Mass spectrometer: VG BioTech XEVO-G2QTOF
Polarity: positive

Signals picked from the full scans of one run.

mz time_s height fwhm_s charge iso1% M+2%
408.368 767 3.1e2 2 - - -
151.036 767 4.9e2 2 - - -
182.021 767 3.5e2 1 - - -
231.033 767 3.4e2 1 - - -
299.897 767 3.2e2 1 - - -
116.070 767 5.8e2 1 - - -
453.782 767 5.4e2 1 - - -
381.077 767 4.9e2 1 - - -
218.045 767 3.7e2 0 - - -
244.019 767 3.2e2 1 - - -
265.114 767 3.1e2 1 - - -
341.893 767 3.0e2 1 - - -
274.905 767 3.7e2 2 - - -
180.006 767 3.1e2 1 - - -
354.930 767 5.5e2 1 - - -
334.909 767 3.6e2 1 - - -
341.901 767 3.0e2 1 - - -
226.009 767 2.7e2 1 - - -
305.896 767 3.5e2 1 - - -
138.979 767 2.9e2 1 - - -
109.522 768 6.6e2 1 - - -
137.964 768 6.0e2 4 - - -
115.964 768 5.6e2 2 - - -
244.022 768 5.1e2 1 - - -
332.914 768 4.3e2 1 - - -
308.886 768 4.1e2 1 - - -
263.893 768 3.8e2 1 - - -
100.012 768 3.8e2 1 - - -
200.034 768 3.4e2 1 - - -
172.984 768 3.2e2 1 - - -
288.945 768 3.1e2 1 - - -
249.003 768 3.0e2 1 - - -
125.985 768 6.6e2 1 - - -
167.012 768 4.4e2 2 - - -
158.985 768 3.8e2 1 - - -
290.891 768 3.6e2 1 - - -
153.993 768 3.5e2 2 - - -
117.961 768 3.2e2 1 - - -
113.517 768 3.1e2 2 - - -
138.972 768 3.4e2 1 - - -
153.959 768 6.1e2 3 - - -
340.918 768 2.8e2 1 - - -
291.882 768 4.7e2 1 - - -
125.964 768 4.3e2 2 - - -
199.981 768 3.9e2 1 - - -
260.888 768 3.5e2 2 - - -
149.966 768 3.3e2 1 - - -
200.970 768 4.0e2 0 - - -
179.999 768 5.1e2 1 - - -
155.972 768 3.2e2 0 - - -
149.988 768 6.3e2 2 - - -
184.961 768 5.5e2 1 - - -
299.910 768 4.2e2 1 - - -
273.897 768 4.2e2 1 - - -
494.819 768 3.1e2 1 - - -
408.791 768 3.0e2 1 - - -
203.970 768 2.9e2 1 - - -
282.911 768 2.8e2 2 - - -
271.894 768 6.2e2 2 - - -
145.957 768 4.5e2 1 - - -
172.979 768 4.4e2 1 - - -
259.890 768 4.3e2 1 - - -
272.896 768 3.0e2 1 - - -
145.928 769 4.7e2 2 - - -
167.999 769 3.4e2 1 - - -
297.897 769 2.7e2 2 - - -
227.985 769 4.0e2 1 - - -
301.887 769 3.8e2 1 - - -
258.862 769 4.2e2 2 - - -
108.961 769 3.7e2 2 - - -
196.995 769 2.8e2 1 - - -
145.931 769 6.1e2 2 - - -
130.007 769 3.0e2 4 - - -
282.908 769 2.8e2 2 - - -
149.987 769 6.0e2 2 - - -
172.976 769 3.5e2 1 - - -
204.967 769 3.1e2 2 - - -
141.986 769 5.2e2 1 - - -
146.974 769 5.0e2 2 - - -
165.982 769 3.9e2 2 - - -
299.917 769 3.0e2 1 - - -
187.960 769 5.1e2 3 - - -
199.973 769 3.8e2 1 - - -
180.986 769 3.8e2 1 - - -
127.459 769 3.3e2 1 - - -
111.985 770 5.1e2 2 - - -
138.994 770 4.3e2 3 - - -
168.483 770 4.2e2 1 2 31 -
170.469 770 4.9e2 4 - - -
176.972 770 4.6e2 1 - - -
200.972 770 2.9e2 0 - - -
227.983 770 2.9e2 2 - - -
301.895 770 3.9e2 2 - - -
241.886 770 3.3e2 3 - - -
172.956 770 3.2e2 1 - - -
259.888 770 2.9e2 1 - - -
224.994 770 3.7e2 1 - - -
299.913 770 3.3e2 1 - - -
145.933 770 3.1e2 1 - - -
153.960 771 6.0e2 1 - - -
146.972 771 5.9e2 1 - - -
137.963 771 3.7e2 2 - - -
114.967 771 3.2e2 1 - - -
270.886 771 5.5e2 1 - - -
152.995 771 3.5e2 1 - - -
138.997 771 3.4e2 2 - - -
112.518 771 4.6e2 1 - - -
187.956 771 4.2e2 1 - - -
158.000 771 5.0e2 1 - - -
117.935 771 4.2e2 2 - - -
271.892 771 3.6e2 2 - - -
206.433 771 2.8e2 2 - - -
112.959 771 5.1e2 1 - - -
138.991 771 4.3e2 2 - - -
111.984 772 5.2e2 3 - - -
176.971 772 4.4e2 2 - - -
301.890 772 4.2e2 1 - - -
168.484 772 3.4e2 2 - - -
108.961 772 2.9e2 1 - - -
128.972 772 2.9e2 1 - - -
138.994 772 4.9e2 0 - - -
171.148 772 3.1e2 1 - - -
131.967 772 3.7e2 1 - - -
299.916 772 3.6e2 1 - - -
200.994 772 5.7e2 3 - - -
158.003 772 4.1e2 1 - - -
143.959 772 4.6e2 1 - - -
155.991 772 3.3e2 1 - - -
187.964 772 2.7e2 2 - - -
271.897 772 3.3e2 1 - - -
153.958 773 3.3e2 2 - - -
186.986 773 2.9e2 1 - - -
114.970 773 3.4e2 2 - - -
294.863 773 3.0e2 2 - - -
131.930 773 4.9e2 2 - - -
224.990 773 3.4e2 1 - - -
174.954 773 6.2e2 2 - - -
146.975 773 4.9e2 1 - - -
138.973 773 3.0e2 1 - - -
112.959 773 2.9e2 1 - - -
112.956 773 4.4e2 1 - - -
148.469 773 4.1e2 1 - - -
217.984 773 6.4e2 1 - - -
203.971 773 5.4e2 1 - - -
299.909 773 5.3e2 2 - - -
160.950 774 4.9e2 1 - - -
270.884 774 3.4e2 2 - - -
175.950 774 3.1e2 1 - - -
223.984 774 4.5e2 1 - - -
512.820 774 4.4e2 2 - - -
300.890 774 4.4e2 1 - - -
176.959 774 3.9e2 1 - - -
200.998 774 3.5e2 1 - - -
241.888 774 2.9e2 2 - - -
197.985 774 3.1e2 1 - - -
149.957 774 5.6e2 1 - - -
155.995 774 3.7e2 1 - - -
200.974 774 3.3e2 1 - - -
241.882 774 3.2e2 5 - - -
146.973 774 4.5e2 1 - - -
304.899 774 3.4e2 1 - - -
160.961 774 2.7e2 0 - - -
168.484 774 3.3e2 3 - - -
149.954 775 4.8e2 1 - - -
148.472 775 4.7e2 1 - - -
130.006 775 2.8e2 1 - - -
300.897 775 3.9e2 1 - - -
170.470 775 3.5e2 3 - - -
187.960 775 3.2e2 2 - - -
152.996 775 3.6e2 2 - - -
114.965 775 3.0e2 1 - - -
152.993 775 3.5e2 2 - - -
241.880 775 2.8e2 1 - - -
304.890 775 5.8e2 3 - - -
158.002 775 4.9e2 4 - - -
246.860 775 3.0e2 2 - - -
139.965 776 6.1e2 1 - - -
303.878 776 4.2e2 1 - - -
201.002 776 4.1e2 1 - - -
276.897 776 3.8e2 2 - - -
149.955 776 4.5e2 1 - - -
299.912 776 3.3e2 1 - - -
160.965 776 2.9e2 1 - - -
512.817 776 4.0e2 1 - - -
127.967 776 3.4e2 1 - - -
180.989 776 5.8e2 4 - - -
223.989 776 5.2e2 3 - - -
259.893 776 3.1e2 1 - - -
117.935 776 3.0e2 4 - - -
146.971 776 3.9e2 1 - - -
158.006 776 2.9e2 1 - - -
408.782 776 2.8e2 1 - - -
114.969 776 3.9e2 2 - - -
111.968 776 3.7e2 7 - - -
186.980 777 5.1e2 2 - - -
299.911 777 4.4e2 1 - - -
155.992 777 4.5e2 1 - - -
149.956 777 4.3e2 1 - - -
112.517 777 3.7e2 2 - - -
138.995 777 4.8e2 2 - - -
